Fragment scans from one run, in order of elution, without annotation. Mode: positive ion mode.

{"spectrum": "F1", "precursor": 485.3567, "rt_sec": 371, "peaks": [[91.0235,3],[95.0555,4],[109.0719,3],[114.1006,3],[121.0741,6],[133.0766,3],[135.0531,2],[135.0906,2],[145.0791,2],[147.0414,3],[149.1116,3],[162.0699,58],[163.0716,7],[164.0845,11],[171.0987,2],[201.0359,8],[208.0399,5],[222.1325,4],[276.0503,5],[277.0310,9],[278.0381,2],[314.2406,2],[423.3118,3],[426.3331,16],[427.3377,7],[483.3406,4],[483.4015,3],[485.3558,100]]}

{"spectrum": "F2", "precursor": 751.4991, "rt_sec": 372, "peaks": [[237.2037,2],[309.2314,2],[311.2489,4],[312.2528,1],[313.2580,1],[467.2571,10],[468.2699,2],[495.2895,55],[496.2929,15],[497.2960,4],[571.2308,7],[748.5035,3],[749.5237,2],[751.4986,100]]}

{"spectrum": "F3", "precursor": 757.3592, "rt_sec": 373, "peaks": [[233.1112,20],[309.2332,5],[433.1097,11],[435.1079,4],[444.1262,9],[445.1390,2],[446.1218,4],[496.2964,2],[497.2931,2],[501.1470,2],[571.2308,100],[572.2335,31],[573.2280,69],[574.2282,15],[575.2257,10],[613.2813,3],[729.3538,4],[731.3489,3],[753.5085,5],[754.5114,5],[754.8008,2],[755.4987,2],[755.5428,2],[757.3635,5]]}

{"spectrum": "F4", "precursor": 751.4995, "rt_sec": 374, "peaks": [[185.0221,1],[237.2072,1],[309.2315,2],[311.2456,3],[312.2487,2],[467.2570,11],[468.2615,3],[495.2895,64],[496.2927,16],[497.2952,3],[748.5091,2],[751.4987,100]]}

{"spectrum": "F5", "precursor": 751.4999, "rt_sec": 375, "peaks": [[109.0733,2],[119.0591,1],[162.0691,1],[243.0695,2],[283.2200,1],[309.2298,3],[311.2472,4],[312.2496,2],[335.2464,2],[467.2592,10],[468.2574,4],[473.3055,2],[495.2894,55],[496.2926,16],[497.2926,4],[613.2767,1],[748.5079,9],[749.5117,3],[751.5004,100]]}

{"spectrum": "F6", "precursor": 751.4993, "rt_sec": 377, "peaks": [[109.0721,1],[135.0934,1],[307.2146,1],[309.2315,3],[311.2475,5],[312.2552,2],[335.2472,1],[467.2578,10],[468.2608,2],[495.2894,52],[496.2932,16],[497.2957,3],[587.4625,1],[748.5069,6],[749.5150,3],[751.4986,100]]}

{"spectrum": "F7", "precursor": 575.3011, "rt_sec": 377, "peaks": [[435.2504,4],[447.2134,3],[461.2296,2],[506.2300,2],[507.2722,9],[508.2770,3],[515.2416,2],[517.2581,3],[532.2451,7],[533.2518,15],[534.2570,8],[535.2681,100],[536.2718,29],[537.2723,4],[549.3221,4],[575.3002,20]]}

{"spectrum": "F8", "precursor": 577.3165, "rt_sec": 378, "peaks": [[435.2486,3],[447.2131,3],[461.2292,2],[506.2292,1],[507.2734,7],[508.2763,2],[517.2576,2],[532.2443,2],[533.2509,3],[534.2598,3],[535.2684,62],[536.2715,25],[537.2750,4],[549.3212,3],[575.3004,4],[577.3160,100]]}

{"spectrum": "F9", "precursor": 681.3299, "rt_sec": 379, "peaks": [[465.2225,14],[480.2485,18],[481.2509,6],[503.2412,24],[504.2431,11],[521.2512,9],[563.2999,52],[564.3027,26],[565.2451,14],[566.2444,7],[573.2823,24],[574.2856,10],[589.2792,13],[590.2821,8],[593.3133,10],[594.3181,8],[607.2922,78],[608.2953,33],[609.3007,8],[621.3100,15],[622.3135,28],[623.3160,12],[649.3019,97],[650.3054,41],[651.3118,8],[661.3383,16],[679.3496,7],[681.3301,100]]}

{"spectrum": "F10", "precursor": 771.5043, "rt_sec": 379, "peaks": [[109.0738,1],[137.0336,1],[162.0698,1],[185.0200,2],[191.1229,1],[277.2009,1],[307.2149,1],[311.2471,1],[313.2637,1],[335.2458,1],[491.2592,6],[492.2698,1],[493.2726,8],[494.2783,3],[503.2397,1],[518.2774,1],[519.2880,5],[520.2936,2],[521.3079,2],[528.4308,1],[607.2903,2],[608.2892,1],[629.2744,1],[768.5297,4],[769.4957,1],[769.5308,1],[769.7479,1],[771.5031,100]]}

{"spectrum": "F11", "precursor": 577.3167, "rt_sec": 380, "peaks": [[435.2499,3],[447.2138,3],[461.2302,2],[506.2296,2],[507.2729,8],[508.2763,3],[517.2569,2],[534.2611,3],[535.2689,73],[536.2722,27],[537.2755,5],[549.3210,3],[575.3018,2],[577.3167,100]]}

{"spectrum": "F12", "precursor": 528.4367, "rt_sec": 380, "peaks": [[442.3607,59],[443.3651,18],[444.3680,2],[528.4367,100]]}

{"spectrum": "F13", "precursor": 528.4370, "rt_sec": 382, "peaks": [[442.3609,63],[443.3652,19],[444.3698,3],[528.4364,100]]}

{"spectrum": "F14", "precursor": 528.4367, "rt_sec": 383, "peaks": [[442.3611,63],[443.3646,20],[444.3701,3],[528.4366,100]]}

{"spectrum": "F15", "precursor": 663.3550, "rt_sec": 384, "peaks": [[509.2722,4],[517.2559,2],[533.2514,3],[534.2598,3],[535.2677,28],[536.2722,10],[537.2781,2],[575.3002,10],[576.3051,6],[577.3173,60],[578.3199,25],[579.3227,5],[603.2956,1],[621.3069,11],[622.3089,5],[663.3549,100]]}

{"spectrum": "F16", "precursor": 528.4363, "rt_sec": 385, "peaks": [[442.3607,62],[443.3647,20],[444.3677,3],[528.4362,100]]}

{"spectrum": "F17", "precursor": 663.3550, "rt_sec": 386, "peaks": [[509.2715,4],[517.2573,2],[533.2537,3],[534.2592,3],[535.2685,32],[536.2717,13],[537.2755,2],[575.3001,11],[576.3048,5],[577.3165,62],[578.3196,27],[579.3225,5],[621.3067,12],[622.3104,5],[663.3548,100]]}

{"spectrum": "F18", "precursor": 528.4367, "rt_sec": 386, "peaks": [[442.3612,69],[443.3650,20],[444.3665,4],[528.4363,100]]}

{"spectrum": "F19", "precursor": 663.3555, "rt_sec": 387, "peaks": [[509.2722,3],[517.2574,2],[533.2539,3],[534.2598,4],[535.2687,37],[536.2720,14],[537.2765,3],[575.3010,13],[576.3044,6],[577.3167,72],[578.3200,31],[579.3233,6],[621.3081,13],[622.3108,6],[663.3550,100]]}

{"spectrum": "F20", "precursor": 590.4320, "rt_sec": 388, "peaks": [[160.0536,2],[162.0692,12],[164.0861,6],[285.2294,3],[450.3313,3],[468.3770,34],[469.3787,8],[470.3889,3],[503.2415,7],[504.2418,3],[521.2527,3],[549.2463,3],[549.2830,3],[554.4525,100],[555.4569,39],[556.4570,6],[563.2994,5],[564.3043,3],[587.4730,3],[588.4743,2],[590.4233,2]]}

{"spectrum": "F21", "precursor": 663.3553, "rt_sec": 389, "peaks": [[509.2723,4],[517.2579,2],[533.2536,4],[534.2599,4],[535.2687,33],[536.2714,12],[537.2741,2],[575.3008,14],[576.3052,7],[577.3167,68],[578.3196,29],[579.3227,5],[603.2979,1],[621.3068,13],[622.3107,5],[663.3554,100]]}

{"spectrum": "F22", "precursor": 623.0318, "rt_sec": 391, "peaks": [[289.9319,5],[290.9160,4],[331.9439,11],[333.9420,4],[351.9521,7],[353.9473,4],[373.9584,4],[393.9645,20],[413.9706,13],[415.9671,11],[455.9832,17],[457.9786,6],[475.9898,21],[477.9860,33],[529.3619,4],[540.0036,87],[541.0057,10],[558.0153,28],[621.4272,35],[623.0318,100]]}

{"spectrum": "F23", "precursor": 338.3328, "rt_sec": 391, "peaks": [[74.0621,22],[81.0386,24],[83.0529,38],[93.0392,38],[95.0557,53],[97.0335,20],[97.0717,77],[100.0454,45],[109.0717,37],[111.0526,40],[111.0890,20],[114.0635,28],[121.0754,25],[125.0705,23],[128.0812,34],[135.0938,50],[139.0883,20],[149.1103,31],[163.1272,25],[167.9713,72],[177.1417,18],[219.1956,19],[256.2501,100],[257.2509,26],[296.3202,24],[303.2939,18],[336.1724,24],[338.3349,68]]}

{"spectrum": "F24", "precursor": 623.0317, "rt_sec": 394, "peaks": [[125.9656,4],[269.9229,4],[289.9312,5],[290.9158,4],[291.9274,4],[329.9500,4],[331.9444,9],[333.9393,4],[351.9512,7],[353.9478,4],[373.9572,4],[393.9639,20],[413.9710,13],[415.9664,11],[455.9826,18],[457.9797,5],[475.9899,19],[477.9853,33],[540.0043,86],[541.0057,10],[558.0152,28],[621.4275,30],[623.0316,100]]}

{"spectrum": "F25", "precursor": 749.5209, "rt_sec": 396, "peaks": [[111.0907,1],[123.0923,1],[151.0514,1],[162.0692,1],[201.1416,1],[237.2093,1],[291.1816,1],[309.2315,2],[311.2469,4],[312.2514,1],[337.2646,1],[493.2699,2],[494.2801,1],[495.2914,5],[496.2916,2],[497.3072,1],[578.3160,1],[589.4812,1],[626.6678,1],[643.2112,1],[745.7547,1],[746.5140,1],[746.5687,1],[746.6790,3],[746.7454,2],[747.5031,21],[747.6877,3],[749.5206,100]]}

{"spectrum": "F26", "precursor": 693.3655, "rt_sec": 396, "peaks": [[311.2824,7],[473.2307,8],[503.2402,7],[515.2448,5],[531.2386,20],[532.2357,7],[549.2506,7],[559.2356,9],[560.2386,5],[563.3018,10],[564.3028,5],[573.2855,82],[574.2914,38],[575.2930,10],[591.2913,14],[592.2961,6],[601.2804,12],[602.2845,8],[621.3665,6],[633.3068,100],[634.3116,47],[635.3120,11],[650.3148,5],[651.3178,16],[652.3195,5],[661.3428,8],[691.5302,6],[693.3652,83]]}

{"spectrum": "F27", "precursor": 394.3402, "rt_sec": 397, "peaks": [[134.0717,10],[135.0752,1],[322.2438,2],[323.2507,3],[324.2527,1],[394.3399,100]]}

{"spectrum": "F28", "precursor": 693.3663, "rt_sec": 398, "peaks": [[311.2856,5],[459.2133,5],[473.2318,7],[503.2386,6],[515.2440,6],[531.2341,23],[532.2422,6],[549.2441,6],[559.2319,13],[560.2361,4],[563.2985,7],[564.3024,4],[573.2856,90],[574.2889,33],[575.2906,5],[591.2600,12],[591.2872,11],[592.2665,5],[601.2795,17],[602.2805,5],[633.3063,100],[634.3105,48],[635.3132,10],[650.3072,5],[651.3176,13],[652.3217,6],[691.5232,5],[693.3668,68]]}

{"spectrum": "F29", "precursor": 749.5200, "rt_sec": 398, "peaks": [[107.0583,1],[109.0713,1],[121.0766,1],[162.0686,2],[217.1787,1],[309.2283,5],[310.2352,1],[311.2483,5],[312.2473,1],[313.2590,1],[337.2638,2],[339.2802,1],[439.2666,1],[469.2669,1],[491.2542,2],[493.2783,1],[495.2901,6],[497.3069,1],[571.4672,2],[589.4858,1],[625.6652,1],[746.5586,1],[746.6877,3],[746.7532,2],[747.5046,18],[747.6863,2],[747.7571,1],[749.5184,100]]}

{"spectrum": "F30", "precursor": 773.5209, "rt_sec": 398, "peaks": [[95.0557,1],[121.0758,2],[135.0930,1],[145.0260,1],[237.0929,1],[237.2080,1],[306.2676,1],[311.2478,47],[312.2509,9],[313.2638,1],[337.2646,1],[341.2570,1],[471.3003,1],[473.3058,1],[493.2732,13],[494.2793,5],[495.2893,14],[521.3083,6],[522.3090,2],[577.4847,3],[578.4852,1],[771.5373,1],[773.5200,100]]}

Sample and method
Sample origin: Moorena bouillonii
Mass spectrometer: impact HD
Sample: extract: dichloromethane-methanol (2:1); shrimp association: nonshrimp; setting: Guam; latitude and longitude as deposited: 13.44 N, 144.64 E; material: cyanobacterial biomass
Data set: Moorena bouillonii extracts
Repository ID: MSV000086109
